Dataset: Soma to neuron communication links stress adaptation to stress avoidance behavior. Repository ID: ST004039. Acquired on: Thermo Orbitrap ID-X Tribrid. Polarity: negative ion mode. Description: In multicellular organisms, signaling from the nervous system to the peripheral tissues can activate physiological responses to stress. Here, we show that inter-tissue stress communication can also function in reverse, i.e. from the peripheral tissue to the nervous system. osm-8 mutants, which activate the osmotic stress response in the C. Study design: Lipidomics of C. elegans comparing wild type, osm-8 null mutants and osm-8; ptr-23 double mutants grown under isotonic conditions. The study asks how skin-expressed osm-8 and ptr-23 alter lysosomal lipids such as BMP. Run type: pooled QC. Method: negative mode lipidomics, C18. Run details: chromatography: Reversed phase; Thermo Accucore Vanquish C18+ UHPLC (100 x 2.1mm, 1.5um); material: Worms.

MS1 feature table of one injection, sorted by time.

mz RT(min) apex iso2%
618.4769 7.20 3.4e5 -
503.2134 7.20 1.6e5 -
465.3562 7.20 6.1e4 -
507.3663 7.23 2.9e5 -
423.3840 7.23 2.1e5 -
363.2021 7.23 1.6e5 -
397.3320 7.23 1.3e5 -
517.2290 7.23 7.1e4 -
331.2125 7.23 5.6e4 -
573.3278 7.23 5.6e4 -
1050.5647 7.23 5.4e4 -
473.3117 7.23 5.1e4 -
969.5649 7.25 2.4e5 -
693.4494 7.25 2.3e5 -
858.5851 7.25 1.2e5 -
401.2906 7.25 5.3e4 -
270.2154 7.25 5.1e4 -
862.5154 7.25 4.8e4 -
281.1030 7.25 4.7e4 -
779.4856 7.28 1.7e5 -
872.5439 7.28 1.4e5 -
368.3166 7.28 1.4e5 -
302.1690 7.28 4.7e4 -
543.2808 7.31 6.0e4 -
455.3011 7.31 5.3e4 -
425.3996 7.31 4.9e4 -
289.9925 7.31 4.8e4 -
968.5618 7.33 3.9e5 -
786.5069 7.33 2.2e5 -
889.5343 7.33 9.8e4 -
270.2518 7.33 5.0e4 -
855.5014 7.36 2.9e5 -
601.5049 7.36 7.5e4 -
321.1918 7.36 4.9e4 -
414.3586 7.38 1.2e5 -
683.4284 7.38 7.0e4 -
457.4259 7.41 2.6e5 -
963.5195 7.41 1.2e5 -
801.4698 7.41 1.1e5 -
800.5349 7.41 8.0e4 -
583.4579 7.43 7.6e4 -
748.5125 7.43 6.1e4 -
892.5310 7.46 2.0e5 -
760.5126 7.46 1.1e5 -
758.5331 7.46 1.1e5 -
314.0098 7.46 7.4e4 -
473.2025 7.46 6.0e4 -
309.2798 7.48 5.0e4 -
799.5318 7.53 3.1e5 -
720.4601 7.53 2.4e5 -
918.5467 7.53 1.6e5 -
944.5623 7.56 5.2e4 -
561.2549 7.56 4.9e4 -
744.5179 7.56 4.8e4 -
757.4805 7.58 3.7e5 -
601.5048 7.58 1.2e5 -
409.3319 7.58 6.3e4 -
559.3485 7.58 5.8e4 -
253.1444 7.61 1.7e5 -
812.5219 7.61 1.7e5 -
806.4970 7.61 7.5e4 -
465.2339 7.61 6.7e4 -
393.2127 7.61 6.6e4 -
501.2703 7.64 1.1e5 -
457.4260 7.64 1.1e5 -
910.5809 7.64 8.5e4 -
341.1236 7.64 4.8e4 -
367.1759 7.64 4.7e4 -
786.5283 7.66 3.1e5 -
968.5620 7.66 3.0e5 18
872.5436 7.66 1.4e5 -
645.2952 7.66 6.6e4 -
707.4649 7.66 5.7e4 -
389.2541 7.66 5.1e4 -
459.1868 7.66 5.0e4 -
513.3066 7.66 4.9e4 -
273.9785 7.66 4.7e4 -
325.1655 7.69 1.2e5 -
353.2694 7.69 8.7e4 -
889.5344 7.69 7.3e4 -
448.2266 7.69 5.4e4 -
288.1170 7.69 5.3e4 -
763.4548 7.71 1.2e5 -
862.5153 7.71 5.6e4 -
469.2440 7.71 4.8e4 -
758.5334 7.74 1.6e5 -
764.4863 7.74 1.5e5 -
390.1847 7.74 7.2e4 -
441.3218 7.74 6.8e4 -
780.5176 7.76 1.1e5 -
605.3178 7.76 4.9e4 -
711.4474 7.79 2.4e5 -
866.4946 7.79 9.0e4 -
299.2590 7.79 8.2e4 -
790.5019 7.81 2.6e5 -
912.5748 7.81 1.3e5 -
735.4792 7.81 5.2e4 -
301.0928 7.81 4.9e4 -
813.5474 7.84 2.4e5 -
748.5125 7.84 6.6e4 -
455.3739 7.89 3.7e5 -
733.4811 7.89 1.5e5 -
865.5340 7.89 7.6e4 -
563.2708 7.89 6.1e4 -
517.2287 7.89 6.1e4 -
395.1919 7.89 5.9e4 -
274.1012 7.89 5.1e4 -
786.5282 7.91 4.6e5 -
850.5594 7.91 3.6e5 14
944.5617 7.91 3.3e5 22
762.5075 7.91 1.4e5 -
563.3071 7.91 4.8e4 -
257.2396 7.91 4.7e4 -
737.4632 7.94 1.6e5 -
869.5172 7.94 1.5e5 -
575.3072 7.94 7.7e4 -
478.2373 7.94 5.3e4 -
253.1808 7.94 5.2e4 -
812.5224 7.97 1.9e5 -
848.5438 7.97 1.9e5 -
503.2859 7.97 1.2e5 -
862.6141 7.97 9.0e4 -
455.2283 7.97 7.6e4 -
467.3739 7.97 6.6e4 -
405.2490 7.97 5.5e4 -
838.5151 7.97 4.8e4 -
507.4781 7.99 1.2e5 -
531.3173 7.99 9.3e4 -
435.2596 7.99 6.6e4 -
483.3688 7.99 5.9e4 -
273.9785 7.99 5.5e4 -
509.2601 7.99 5.4e4 -
443.3011 7.99 5.1e4 -
469.3168 7.99 4.8e4 -
664.2921 8.02 9.3e4 -
397.2956 8.02 6.1e4 -
537.4884 8.02 5.7e4 -
589.3229 8.02 5.6e4 -
371.1343 8.02 4.9e4 -
425.3632 8.02 4.8e4 -
696.4600 8.04 1.4e5 -
517.3015 8.04 1.3e5 -
419.2646 8.04 9.0e4 -
469.3531 8.04 7.2e4 -
376.2055 8.04 6.2e4 -
577.3229 8.04 6.1e4 -
281.1030 8.04 5.1e4 -
427.3425 8.04 4.7e4 -
476.2579 8.04 4.7e4 -
281.1757 8.04 4.7e4 -
774.5282 8.07 3.6e5 -
311.2591 8.07 1.2e5 -
788.5215 8.07 1.1e5 -
330.1638 8.07 7.4e4 -
442.3898 8.07 7.2e4 -
561.3279 8.07 6.0e4 -
415.3062 8.07 4.8e4 -
810.5282 8.09 1.1e5 -
439.3789 8.12 3.2e5 -
545.2605 8.12 6.6e4 -
369.2279 8.12 5.8e4 -
404.2004 8.12 5.6e4 -
339.3265 8.12 5.2e4 -
734.4756 8.14 2.6e5 -
906.5465 8.14 2.4e5 -
365.2672 8.14 7.6e4 -
385.2956 8.14 7.0e4 -
261.1706 8.14 5.0e4 -
290.1325 8.14 5.0e4 -
784.4915 8.17 3.5e5 -
393.2983 8.17 2.6e5 -
695.4653 8.17 5.2e4 -
763.5600 8.19 1.3e5 -
684.4599 8.19 1.2e5 -
894.5463 8.19 6.8e4 -
513.2702 8.19 5.0e4 -
314.0098 8.22 6.3e4 -
389.2905 8.22 5.7e4 -
777.4704 8.24 4.1e5 -
731.4866 8.24 6.4e4 -
589.2865 8.27 5.4e4 -
503.2129 8.27 5.1e4 -
780.5177 8.27 4.9e4 -
491.2130 8.27 4.8e4 -
439.4153 8.29 3.8e5 -
821.5890 8.29 3.1e5 -
722.4758 8.29 1.8e5 -
920.5622 8.29 1.4e5 -
758.4973 8.29 7.3e4 -
933.5660 8.29 6.3e4 -
766.5017 8.29 5.7e4 -
759.5984 8.32 1.8e5 -
769.5013 8.32 7.8e4 -
882.5468 8.32 7.2e4 -
710.4759 8.32 6.1e4 -
778.5018 8.35 1.9e5 -
759.4979 8.35 8.4e4 -
476.2579 8.35 4.8e4 -
337.2364 8.35 4.7e4 -
732.4820 8.37 5.1e4 -
